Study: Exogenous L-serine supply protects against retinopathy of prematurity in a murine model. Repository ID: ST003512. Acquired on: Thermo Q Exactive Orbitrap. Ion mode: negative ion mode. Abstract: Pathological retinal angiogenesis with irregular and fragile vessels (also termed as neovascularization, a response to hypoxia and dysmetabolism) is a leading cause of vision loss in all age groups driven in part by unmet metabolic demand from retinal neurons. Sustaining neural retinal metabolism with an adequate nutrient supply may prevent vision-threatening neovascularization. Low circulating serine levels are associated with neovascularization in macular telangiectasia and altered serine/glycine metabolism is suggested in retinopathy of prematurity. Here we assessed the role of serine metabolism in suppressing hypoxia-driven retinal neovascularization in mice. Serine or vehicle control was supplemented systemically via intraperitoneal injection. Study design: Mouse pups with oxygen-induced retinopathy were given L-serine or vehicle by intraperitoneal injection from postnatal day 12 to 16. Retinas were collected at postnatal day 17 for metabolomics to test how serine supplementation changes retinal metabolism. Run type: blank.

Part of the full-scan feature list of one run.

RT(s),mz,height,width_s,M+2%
433,256.1194,1.0e4,9,-
433,305.1258,9.3e3,12,-
433,230.0672,8.9e3,52,-
433,188.0200,8.8e3,89,-
433,258.0987,8.4e3,21,-
433,135.0379,8.3e3,17,-
433,573.8158,7.7e3,7,-
433,358.8797,7.6e3,20,-
433,110.0710,7.5e3,24,-
433,192.9019,5.9e3,20,-
433,164.0704,5.6e3,5,-
435,293.8901,1.9e4,48,-
435,311.2946,9.7e3,17,-
435,173.0649,8.7e3,35,-
435,245.1145,8.4e3,36,-
435,100.6537,8.1e3,28,-
435,121.0030,8.1e3,17,-
435,337.8970,7.6e3,24,-
435,342.9969,7.3e3,8,-
435,153.0292,7.3e3,12,-
435,231.0876,7.1e3,21,-
435,258.1098,6.5e3,15,-
435,486.1347,5.9e3,7,-
436,174.0976,9.6e3,15,-
437,94.9958,3.7e4,42,-
437,119.0390,1.3e4,97,-
437,327.1900,1.2e4,31,-
437,76.9809,1.1e4,56,-
437,341.2054,7.6e3,15,-
437,148.9718,6.1e3,12,-
439,173.0567,7.3e3,25,-
439,83.0105,5.3e3,15,-
440,145.0142,6.7e3,11,-
441,99.0551,1.2e4,71,-
441,129.0444,9.1e3,32,-
441,85.0395,7.6e3,25,-
443,121.0279,1.4e4,9,-
443,145.0586,1.0e4,12,-
443,135.0379,9.6e3,8,-
443,124.0583,7.4e3,11,-
443,132.0827,7.0e3,16,-
443,105.0319,7.0e3,21,-
443,263.1041,7.0e3,20,-
443,462.1796,6.5e3,20,-
443,241.1196,6.5e3,15,-
443,91.0446,6.3e3,15,-
443,125.0536,5.9e3,9,-
444,160.0867,1.0e4,19,-
444,203.0755,8.1e3,32,-
445,94.9628,3.6e4,16,-
445,107.0147,2.5e4,35,-
445,175.0975,9.4e3,13,-
445,162.0294,7.6e3,11,-
445,132.0315,7.2e3,24,-
447,208.0616,9.0e3,20,-
447,135.0186,8.9e3,15,-
447,205.1083,7.6e3,50,-
447,126.0547,7.3e3,30,-
447,185.0694,6.7e3,27,-
447,109.0188,5.9e3,13,-
447,134.0062,5.9e3,79,-
448,162.0408,7.4e3,19,-
448,96.0190,7.0e3,9,-
448,217.1083,6.5e3,9,-
448,149.0342,6.5e3,9,-
449,136.9900,8.6e3,60,-
449,114.0184,8.5e3,17,-
449,121.0030,7.8e3,13,-
449,126.0659,7.1e3,13,-
451,184.9930,5.9e3,9,-
452,86.0316,7.2e3,87,-
452,300.9032,6.7e3,23,-
452,316.9268,6.1e3,38,-
453,199.1691,9.7e3,136,-
453,272.8822,5.9e3,8,-
455,175.0234,7.2e3,68,-
455,100.6535,6.2e3,57,-
455,311.2946,6.0e3,8,-
455,135.9696,5.9e3,30,-
455,150.9367,5.5e3,8,-
455,84.9500,5.4e3,8,-
456,94.9624,3.6e4,33,-
456,118.9920,1.3e4,128,-
456,115.0751,1.0e4,119,-
456,335.9011,9.0e3,31,-
457,183.0103,1.0e4,46,-
457,115.9383,5.8e3,22,-
460,172.9988,9.8e3,19,-
461,301.9996,3.2e4,14,-
461,107.0555,1.9e4,15,-
461,170.9955,1.6e4,14,-
461,119.0397,9.8e3,19,-
461,135.0380,9.4e3,14,-
461,347.0427,8.7e3,30,-
461,88.4649,8.5e3,27,-
461,108.0441,7.5e3,23,-
461,76.9813,7.3e3,14,-
461,379.9768,7.3e3,11,-
461,168.0805,6.8e3,18,-
461,149.0342,6.3e3,12,-
461,78.9578,6.2e3,23,-
461,826.3397,5.7e3,7,-
461,78.3327,5.7e3,9,-
463,201.1119,1.8e4,16,-
463,198.9790,1.3e4,14,-
463,150.0159,1.1e4,12,-
463,309.1521,8.0e3,33,-
463,153.0656,7.7e3,52,-
463,321.1002,6.1e3,29,-
464,121.0281,1.7e4,24,-
464,396.8644,8.2e3,29,-
464,267.2321,7.0e3,18,-
464,106.0035,6.1e3,16,-
466,274.8796,6.2e3,28,-
467,563.1103,6.4e3,12,-
467,311.2947,6.2e3,45,-
468,78.9176,2.7e4,8,-
468,80.9156,2.5e4,10,-
468,169.8482,1.8e4,10,-
468,167.8502,1.5e4,11,-
468,500.1507,8.4e3,22,-
468,171.8463,6.9e3,7,-
468,252.8832,5.9e3,6,-
470,176.8161,9.1e3,7,-
470,154.9109,8.9e3,89,-
470,164.0339,7.1e3,64,-
470,249.0884,5.7e3,33,-
471,257.2387,7.3e3,46,-
474,187.0976,7.2e3,15,-
474,278.1150,7.1e3,25,-
474,119.0430,5.7e3,12,-
474,110.0710,5.4e3,18,-
475,185.0456,8.4e3,27,-
475,106.0477,8.1e3,16,-
477,106.0205,3.0e4,6,-
477,94.9630,2.9e4,6,-
477,179.0336,2.7e4,12,-
477,139.0057,2.5e4,167,-
477,172.9975,1.4e4,10,-
477,198.9898,1.4e4,135,-
479,250.0836,6.7e3,11,-
479,199.0806,6.0e3,19,-
479,199.0976,5.5e3,16,-
481,146.0458,9.3e3,37,-
481,267.0990,9.2e3,57,-
481,84.4544,8.6e3,23,-
481,244.0829,8.3e3,7,-
481,240.0993,7.6e3,11,-
481,144.0427,7.4e3,20,-
481,186.0660,6.2e3,25,-
481,129.0444,5.9e3,18,-
481,126.0658,5.7e3,9,-
482,130.0860,1.2e4,14,-
482,206.0671,6.5e3,25,-
483,96.0316,6.3e3,12,-
483,186.0409,5.9e3,18,-
485,121.0281,1.8e4,19,-
485,75.0075,1.7e4,15,-
485,312.8980,1.4e4,15,-
485,187.1075,1.4e4,171,-
485,78.3635,1.1e4,33,-
485,101.0051,9.8e3,11,-
485,84.4546,9.8e3,23,-
485,88.4649,8.0e3,12,-
485,151.0247,7.5e3,19,-
485,573.8486,6.7e3,7,-
485,353.8602,6.6e3,78,-
485,115.9383,5.8e3,26,-
486,370.8678,2.0e4,64,-
486,137.9852,1.4e4,8,-
486,172.9277,7.9e3,38,-
486,109.0030,6.1e3,48,-
486,337.1834,6.0e3,19,-
488,107.0552,1.7e4,15,-
488,172.9983,1.5e4,11,-
488,119.0349,9.9e3,50,-
488,154.9807,8.7e3,125,-
488,177.0405,7.5e3,11,-
488,297.2425,6.6e3,15,-
489,183.0299,7.0e3,54,-
489,573.8288,5.4e3,8,-
490,216.9206,1.1e4,116,-
490,207.8288,1.1e4,52,-
490,114.9004,9.1e3,56,-
490,227.0346,8.4e3,97,-
490,353.2146,7.7e3,48,-
490,514.1668,6.4e3,15,-
490,106.0034,6.3e3,10,-
490,270.8796,5.4e3,46,-
492,199.0363,2.6e4,12,-
492,156.9502,9.3e3,86,-
492,314.1669,5.8e3,24,-
493,197.9964,8.2e3,24,-
496,106.0202,3.3e4,5,-
496,174.9608,1.9e4,121,-
496,188.0928,1.1e4,14,-
497,121.0281,1.4e4,7,-
497,163.0387,6.4e3,11,-
497,136.8616,5.7e3,29,-
498,198.8637,1.5e4,53,-
